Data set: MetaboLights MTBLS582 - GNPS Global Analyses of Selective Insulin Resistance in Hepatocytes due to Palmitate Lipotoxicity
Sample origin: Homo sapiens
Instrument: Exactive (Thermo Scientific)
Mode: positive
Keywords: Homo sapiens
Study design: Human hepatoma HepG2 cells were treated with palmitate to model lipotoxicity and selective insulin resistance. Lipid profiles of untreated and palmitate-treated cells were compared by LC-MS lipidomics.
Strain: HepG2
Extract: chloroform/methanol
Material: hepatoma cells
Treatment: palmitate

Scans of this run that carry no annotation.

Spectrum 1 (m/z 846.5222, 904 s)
trace (0-5%):
81.0705, 120.9660, 184.0735
minor (5-20%):
139.0154, 222.0142, 573.4862
major (20-50%):
86.0971, 719.4624, 778.5378
dominant (50-100%):
146.9818, 198.0889, 595.4686

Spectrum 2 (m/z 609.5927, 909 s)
trace (0-5%):
309.2971
minor (5-20%):
591.5811
major (20-50%):
307.3102, 309.3265, 325.3209, 327.3367
dominant (50-100%):
308.2943, 310.3100

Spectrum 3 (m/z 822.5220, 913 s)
trace (0-5%):
81.0704, 83.0860, 95.0860, 184.0729
minor (5-20%):
139.0155, 439.2207
major (20-50%):
86.0970, 549.4866, 754.5345
dominant (50-100%):
146.9816, 198.0889, 571.4689, 695.4614

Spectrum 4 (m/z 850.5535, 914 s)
trace (0-5%):
81.0705, 92.1045, 95.0861, 109.1014, 198.0892
major (20-50%):
86.0971, 577.5168, 723.4919, 782.5705
dominant (50-100%):
146.9816, 599.4991

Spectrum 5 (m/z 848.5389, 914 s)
trace (0-5%):
81.0705, 92.1113, 95.0863, 109.1021, 121.1015, 222.0129
minor (5-20%):
139.0152
major (20-50%):
86.0971, 198.0889, 575.5034, 780.5510
dominant (50-100%):
146.9818, 597.4849, 721.4777

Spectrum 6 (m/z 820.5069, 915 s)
minor (5-20%):
116.9680, 139.0152, 184.0735, 195.0365, 222.0135, 547.4723, 752.5212
major (20-50%):
86.0971, 146.9817, 569.4543, 693.4444
dominant (50-100%):
198.0889

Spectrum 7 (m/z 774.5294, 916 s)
minor (5-20%):
86.0970, 139.0155, 184.0732, 200.0934, 575.5023
major (20-50%):
199.0924
dominant (50-100%):
198.0889

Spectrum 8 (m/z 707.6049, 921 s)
trace (0-5%):
125.0001
minor (5-20%):
86.0971, 185.0768
major (20-50%):
707.6055
dominant (50-100%):
184.0733

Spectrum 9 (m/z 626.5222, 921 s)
major (20-50%):
307.3105, 325.3211, 326.3244, 590.5696
dominant (50-100%):
308.2897, 309.2979

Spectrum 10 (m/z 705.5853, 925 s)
minor (5-20%):
86.0971, 125.0000, 185.0767, 705.5875
dominant (50-100%):
184.0732

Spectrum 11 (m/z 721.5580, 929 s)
minor (5-20%):
86.0970, 139.0154, 185.0765, 199.0922
major (20-50%):
184.0733
dominant (50-100%):
198.0889

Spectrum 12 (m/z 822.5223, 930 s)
trace (0-5%):
95.0860, 439.2215
minor (5-20%):
139.0152, 549.4877
major (20-50%):
86.0970, 571.4693, 695.4612, 754.5338
dominant (50-100%):
146.9816, 198.0888

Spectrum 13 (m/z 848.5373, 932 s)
trace (0-5%):
81.0705, 95.0860, 139.0147, 222.0135
major (20-50%):
86.0971, 575.5020, 721.4755, 780.5496
dominant (50-100%):
146.9816, 198.0888, 597.4841

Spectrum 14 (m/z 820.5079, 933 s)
trace (0-5%):
81.0704, 95.0861, 124.0369, 547.4697
minor (5-20%):
116.9682, 120.9662, 139.0154, 195.0361, 621.4793, 752.5109
major (20-50%):
86.0970, 146.9816, 184.0733, 222.0137, 569.4544, 693.4431
dominant (50-100%):
198.0889

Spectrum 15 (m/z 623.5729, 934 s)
trace (0-5%):
305.2950
minor (5-20%):
306.2784, 587.5505
major (20-50%):
307.3105, 325.3206, 341.3149, 605.5609
dominant (50-100%):
308.2946, 323.3059, 324.2893

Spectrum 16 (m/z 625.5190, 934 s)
minor (5-20%):
589.5663
major (20-50%):
307.3105, 325.3210
dominant (50-100%):
308.2945

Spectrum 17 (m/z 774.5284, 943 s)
trace (0-5%):
200.0934, 575.5018
minor (5-20%):
86.0970, 139.0154, 184.0732, 199.0922
dominant (50-100%):
198.0888

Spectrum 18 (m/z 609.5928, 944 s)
trace (0-5%):
309.2974
minor (5-20%):
591.5820
major (20-50%):
307.3104, 309.3270, 325.3210, 327.3365
dominant (50-100%):
308.2945, 310.3100

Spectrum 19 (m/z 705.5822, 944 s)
trace (0-5%):
186.0777
minor (5-20%):
86.0971, 125.0000, 185.0770, 705.5877
dominant (50-100%):
184.0733

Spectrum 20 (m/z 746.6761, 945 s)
minor (5-20%):
86.0971, 139.0154, 184.0733
dominant (50-100%):
198.0889

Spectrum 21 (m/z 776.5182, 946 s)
trace (0-5%):
95.0858, 313.2738, 339.2881, 340.2909, 599.5030
minor (5-20%):
86.0970, 139.0155, 200.0937, 577.5134, 733.4750
major (20-50%):
178.0240, 184.0732, 199.0923
dominant (50-100%):
134.9818, 198.0888, 621.4851

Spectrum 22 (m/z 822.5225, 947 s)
trace (0-5%):
81.0707, 95.0858, 135.1167, 184.0733, 439.2219
minor (5-20%):
139.0157, 222.0137
major (20-50%):
86.0970, 549.4875, 754.5340
dominant (50-100%):
146.9816, 198.0889, 571.4693, 695.4611

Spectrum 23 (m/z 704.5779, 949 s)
trace (0-5%):
549.4871
minor (5-20%):
86.0971, 124.9999, 185.0769
dominant (50-100%):
184.0733

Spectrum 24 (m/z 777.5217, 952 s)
trace (0-5%):
93.9863, 298.2804, 353.3650, 430.1147, 437.1331, 547.4727
minor (5-20%):
86.0971, 199.0921, 200.0920, 734.4713
major (20-50%):
184.0728, 198.0889
dominant (50-100%):
134.9816, 178.0239, 622.4897

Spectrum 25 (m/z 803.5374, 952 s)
trace (0-5%):
86.0972, 90.9761, 118.1235, 157.1537, 199.0930, 543.9763, 630.4481
minor (5-20%):
116.9683, 146.9816, 184.0729, 198.0891, 339.2912, 626.5156, 760.4962
major (20-50%):
620.4681
dominant (50-100%):
134.9817, 178.0237, 648.5037

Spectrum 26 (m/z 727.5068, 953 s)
trace (0-5%):
109.1020, 135.8835, 184.0723, 307.1880
minor (5-20%):
86.0973, 146.9816, 550.4924, 668.4905, 684.4678
major (20-50%):
544.5034, 572.4717
dominant (50-100%):
134.9819, 178.0237

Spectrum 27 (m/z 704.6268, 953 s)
trace (0-5%):
124.9999
minor (5-20%):
86.0971, 185.0768, 549.4872, 704.6349
dominant (50-100%):
184.0733

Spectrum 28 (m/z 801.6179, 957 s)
trace (0-5%):
646.4874
minor (5-20%):
86.0971, 134.9821, 139.0154, 184.0733, 199.0926
dominant (50-100%):
198.0889

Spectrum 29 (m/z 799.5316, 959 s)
trace (0-5%):
327.2891, 614.5275
minor (5-20%):
86.0971, 139.0155, 184.0737, 199.0925
dominant (50-100%):
198.0890

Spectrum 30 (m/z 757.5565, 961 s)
trace (0-5%):
574.4855
minor (5-20%):
86.0970, 125.0000, 146.9817, 185.0769
dominant (50-100%):
184.0734
